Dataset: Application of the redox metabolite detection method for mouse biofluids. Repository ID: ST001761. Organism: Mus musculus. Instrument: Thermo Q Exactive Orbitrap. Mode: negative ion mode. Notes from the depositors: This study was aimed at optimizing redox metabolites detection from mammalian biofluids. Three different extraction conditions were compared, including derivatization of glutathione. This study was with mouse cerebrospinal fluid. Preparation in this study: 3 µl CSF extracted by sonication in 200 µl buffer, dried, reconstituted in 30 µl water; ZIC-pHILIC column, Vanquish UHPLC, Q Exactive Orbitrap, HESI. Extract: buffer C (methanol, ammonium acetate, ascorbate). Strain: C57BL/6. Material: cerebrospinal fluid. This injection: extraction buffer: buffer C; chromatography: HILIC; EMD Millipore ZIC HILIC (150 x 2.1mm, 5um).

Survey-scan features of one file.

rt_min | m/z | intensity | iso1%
11.57 | 208.947 | 2.2e4 | -
11.57 | 318.992 | 2.2e4 | -
11.57 | 354.068 | 2.1e4 | -
11.57 | 166.015 | 2.0e4 | -
11.60 | 229.083 | 8.2e4 | 11
11.60 | 221.939 | 2.9e4 | -
11.60 | 221.030 | 2.8e4 | -
11.60 | 350.890 | 2.3e4 | -
11.60 | 130.966 | 2.2e4 | -
11.60 | 290.099 | 2.2e4 | -
11.60 | 113.036 | 2.1e4 | -
11.64 | 144.946 | 1.3e5 | -
11.64 | 128.968 | 1.1e5 | -
11.64 | 366.927 | 1.1e5 | -
11.64 | 301.068 | 9.6e4 | 18
11.64 | 278.015 | 6.2e4 | -
11.64 | 244.929 | 6.1e4 | -
11.64 | 312.008 | 5.5e4 | -
11.64 | 145.123 | 5.3e4 | -
11.64 | 432.985 | 5.2e4 | -
11.64 | 132.995 | 5.0e4 | -
11.64 | 305.063 | 4.4e4 | -
11.64 | 474.062 | 3.9e4 | -
11.64 | 259.007 | 3.7e4 | -
11.64 | 180.538 | 3.6e4 | -
11.64 | 100.988 | 3.5e4 | -
11.64 | 138.988 | 3.4e4 | -
11.64 | 148.967 | 3.2e4 | -
11.64 | 134.047 | 3.2e4 | -
11.64 | 536.898 | 3.0e4 | -
11.64 | 299.917 | 2.9e4 | -
11.64 | 457.035 | 2.9e4 | -
11.64 | 314.946 | 2.7e4 | -
11.64 | 223.076 | 2.7e4 | -
11.64 | 163.113 | 2.4e4 | -
11.64 | 530.880 | 2.4e4 | -
11.64 | 601.128 | 2.3e4 | -
11.64 | 125.061 | 2.2e4 | -
11.64 | 426.968 | 2.2e4 | -
11.64 | 320.924 | 2.2e4 | -
11.64 | 211.972 | 2.2e4 | -
11.64 | 245.041 | 2.1e4 | -
11.64 | 497.028 | 1.9e4 | -
11.66 | 321.008 | 1.3e5 | 11
11.66 | 306.926 | 9.2e4 | -
11.66 | 296.026 | 6.7e4 | -
11.66 | 424.907 | 2.9e4 | -
11.66 | 544.962 | 2.2e4 | -
11.68 | 201.052 | 1.8e5 | -
11.68 | 312.943 | 1.8e5 | -
11.68 | 287.953 | 1.5e5 | -
11.68 | 270.939 | 1.3e5 | -
11.68 | 290.947 | 1.2e5 | -
11.68 | 209.976 | 1.0e5 | -
11.68 | 424.920 | 9.9e4 | -
11.68 | 202.941 | 9.5e4 | -
11.68 | 254.982 | 8.8e4 | -
11.68 | 289.949 | 7.2e4 | -
11.68 | 307.012 | 7.1e4 | -
11.68 | 418.903 | 5.4e4 | -
11.68 | 277.018 | 5.4e4 | -
11.68 | 88.991 | 5.0e4 | -
11.68 | 128.981 | 4.6e4 | -
11.68 | 402.926 | 4.4e4 | -
11.68 | 273.006 | 4.3e4 | -
11.68 | 312.931 | 4.2e4 | -
11.68 | 348.917 | 3.9e4 | -
11.68 | 269.943 | 3.8e4 | -
11.68 | 216.930 | 3.4e4 | -
11.68 | 328.908 | 3.3e4 | -
11.68 | 365.931 | 3.0e4 | -
11.68 | 204.980 | 2.8e4 | -
11.68 | 166.975 | 2.7e4 | -
11.68 | 376.895 | 2.4e4 | -
11.68 | 340.982 | 2.3e4 | -
11.68 | 126.944 | 2.3e4 | -
11.68 | 479.017 | 2.3e4 | -
11.68 | 446.902 | 2.1e4 | -
11.68 | 186.965 | 2.0e4 | -
11.68 | 300.914 | 2.0e4 | -
11.70 | 364.053 | 1.8e5 | 17
11.70 | 242.031 | 3.0e4 | -
11.70 | 386.035 | 2.2e4 | -
11.71 | 292.067 | 5.2e4 | -
11.71 | 141.031 | 2.9e4 | -
11.71 | 648.877 | 2.6e4 | -
11.71 | 141.056 | 2.1e4 | -
11.71 | 181.062 | 2.1e4 | -
11.71 | 119.035 | 2.1e4 | -
11.75 | 204.999 | 1.2e5 | -
11.75 | 150.963 | 9.5e4 | -
11.75 | 320.915 | 4.5e4 | -
11.75 | 93.019 | 3.7e4 | -
11.75 | 239.202 | 1.9e4 | -
11.79 | 208.938 | 1.2e5 | -
11.79 | 308.073 | 1.0e5 | 31
11.79 | 184.938 | 5.0e4 | -
11.79 | 134.047 | 2.9e4 | -
11.79 | 328.980 | 2.6e4 | -
11.79 | 328.887 | 2.4e4 | -
11.79 | 203.020 | 2.3e4 | -
11.79 | 367.040 | 2.2e4 | -
11.79 | 280.207 | 2.2e4 | -
11.79 | 246.884 | 2.1e4 | -
11.79 | 105.936 | 2.1e4 | -
11.81 | 611.147 | 6.8e4 | 28
11.81 | 639.137 | 2.5e4 | -
11.82 | 305.070 | 4.0e4 | 34
11.82 | 136.940 | 3.2e4 | -
11.82 | 252.901 | 2.9e4 | -
11.82 | 250.910 | 2.2e4 | -
11.84 | 230.919 | 2.9e4 | -
11.84 | 473.069 | 2.6e4 | -
11.86 | 101.061 | 1.8e5 | -
11.86 | 216.909 | 1.7e5 | -
11.86 | 98.956 | 5.6e4 | -
11.86 | 255.062 | 2.9e4 | -
11.86 | 443.025 | 2.9e4 | -
11.86 | 133.066 | 2.8e4 | -
11.86 | 174.938 | 2.5e4 | -
11.86 | 264.899 | 2.4e4 | -
11.86 | 134.916 | 2.1e4 | -
11.90 | 158.935 | 1.2e5 | -
11.90 | 390.982 | 8.4e4 | 11
11.90 | 152.918 | 6.1e4 | -
11.90 | 192.910 | 5.2e4 | -
11.90 | 194.928 | 5.1e4 | -
11.90 | 238.891 | 4.6e4 | -
11.90 | 372.971 | 4.5e4 | -
11.90 | 460.052 | 3.8e4 | -
11.90 | 273.073 | 3.7e4 | -
11.90 | 219.015 | 3.5e4 | -
11.90 | 272.041 | 3.2e4 | -
11.90 | 174.041 | 3.1e4 | -
11.90 | 260.873 | 3.1e4 | -
11.90 | 134.047 | 2.8e4 | -
11.90 | 218.944 | 2.5e4 | -
11.90 | 336.859 | 2.4e4 | -
11.90 | 120.938 | 2.2e4 | -
11.90 | 303.999 | 2.1e4 | -
11.90 | 218.905 | 2.1e4 | -
11.92 | 224.907 | 5.5e4 | -
11.92 | 258.882 | 2.2e4 | -
11.93 | 320.063 | 3.8e4 | -
11.93 | 221.182 | 2.6e4 | -
11.93 | 179.989 | 2.3e4 | -
11.93 | 599.112 | 2.2e4 | -
11.93 | 120.972 | 2.2e4 | -
11.93 | 141.056 | 1.9e4 | -
11.97 | 294.993 | 5.6e4 | -
11.97 | 363.088 | 5.3e4 | -
11.97 | 180.538 | 4.3e4 | -
11.97 | 293.052 | 4.1e4 | -
11.97 | 152.989 | 2.5e4 | -
11.97 | 236.912 | 2.4e4 | -
11.97 | 491.079 | 2.4e4 | -
11.97 | 112.012 | 2.3e4 | -
11.97 | 200.986 | 2.0e4 | -
12.01 | 384.066 | 9.3e4 | 10
12.01 | 96.977 | 7.7e4 | -
12.01 | 116.080 | 3.2e4 | -
12.01 | 406.048 | 2.9e4 | -
12.01 | 212.002 | 2.6e4 | -
12.01 | 293.997 | 2.6e4 | -
12.01 | 154.999 | 2.5e4 | -
12.01 | 249.171 | 2.3e4 | -
12.01 | 144.976 | 2.2e4 | -
12.04 | 305.063 | 6.2e4 | -
12.04 | 212.989 | 3.5e4 | -
12.04 | 125.024 | 3.3e4 | -
12.04 | 187.061 | 2.5e4 | -
12.04 | 157.051 | 2.2e4 | -
12.04 | 206.031 | 2.1e4 | -
12.04 | 137.941 | 2.1e4 | -
12.04 | 130.999 | 2.0e4 | -
12.08 | 231.000 | 5.4e4 | -
12.08 | 221.182 | 3.1e4 | -
12.08 | 134.047 | 3.0e4 | -
12.08 | 213.002 | 2.7e4 | -
12.08 | 252.982 | 2.5e4 | -
12.08 | 119.035 | 2.0e4 | -
12.08 | 212.075 | 2.0e4 | -
12.11 | 90.971 | 1.8e5 | -
12.11 | 151.040 | 1.6e5 | -
12.11 | 192.023 | 1.3e5 | 24
12.11 | 394.966 | 1.2e5 | -
12.11 | 177.029 | 1.1e5 | -
12.11 | 351.057 | 7.7e4 | -
12.11 | 367.052 | 5.2e4 | -
12.11 | 197.007 | 4.7e4 | -
12.11 | 228.997 | 3.9e4 | -
12.11 | 278.999 | 3.6e4 | -
12.11 | 183.103 | 2.9e4 | -
12.11 | 72.993 | 2.5e4 | -
12.11 | 123.902 | 2.2e4 | -
12.11 | 326.188 | 2.2e4 | -
12.15 | 95.980 | 1.3e5 | -
12.15 | 127.999 | 1.1e5 | -
12.15 | 251.016 | 4.9e4 | -
12.15 | 319.031 | 3.5e4 | -
